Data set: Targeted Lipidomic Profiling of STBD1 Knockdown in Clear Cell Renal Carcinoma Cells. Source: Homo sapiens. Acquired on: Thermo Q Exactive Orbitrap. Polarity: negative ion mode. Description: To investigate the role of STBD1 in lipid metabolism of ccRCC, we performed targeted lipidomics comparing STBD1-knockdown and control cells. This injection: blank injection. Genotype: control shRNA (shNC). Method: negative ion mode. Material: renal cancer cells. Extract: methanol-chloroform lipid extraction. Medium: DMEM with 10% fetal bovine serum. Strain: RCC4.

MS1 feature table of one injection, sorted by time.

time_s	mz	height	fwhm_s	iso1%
35	327.7207	8.1e4	22	32
35	522.9048	2.9e4	19	-
35	215.1650	2.5e4	22	-
35	363.7671	2.5e4	22	-
35	328.7793	2.4e4	16	-
35	340.8595	2.1e4	22	-
35	328.9040	1.7e4	26	-
35	363.8037	1.5e4	16	-
36	219.8324	1.1e5	24	-
36	298.7899	8.9e4	19	-
36	293.8697	6.6e4	21	-
36	295.8671	3.4e4	19	-
36	420.8750	3.2e4	6	-
36	485.8109	2.9e4	13	-
36	403.8236	2.8e4	19	-
36	324.8937	2.4e4	21	-
36	330.9963	2.1e4	19	-
36	427.8135	1.9e4	11	-
36	510.8682	1.9e4	19	-
36	377.8000	1.6e4	19	-
38	402.8813	9.3e4	19	31
38	302.7830	6.8e4	19	-
38	374.8936	4.1e4	19	-
38	692.8348	3.4e4	17	48
38	260.9051	3.0e4	11	-
38	302.8074	2.9e4	21	-
38	356.9138	2.6e4	21	-
38	400.7092	2.2e4	16	-
38	257.8930	2.1e4	18	-
38	256.8464	2.0e4	14	-
38	200.8438	1.9e4	19	-
39	400.9385	5.9e4	16	-
39	271.9087	4.2e4	21	-
39	256.8740	2.9e4	19	-
39	349.8045	2.7e4	21	-
41	316.8597	1.9e4	8	-
47	315.2542	3.0e4	65	-
49	498.2280	9.5e4	5	-
49	339.0569	9.0e4	6	-
49	214.0330	8.8e4	5	-
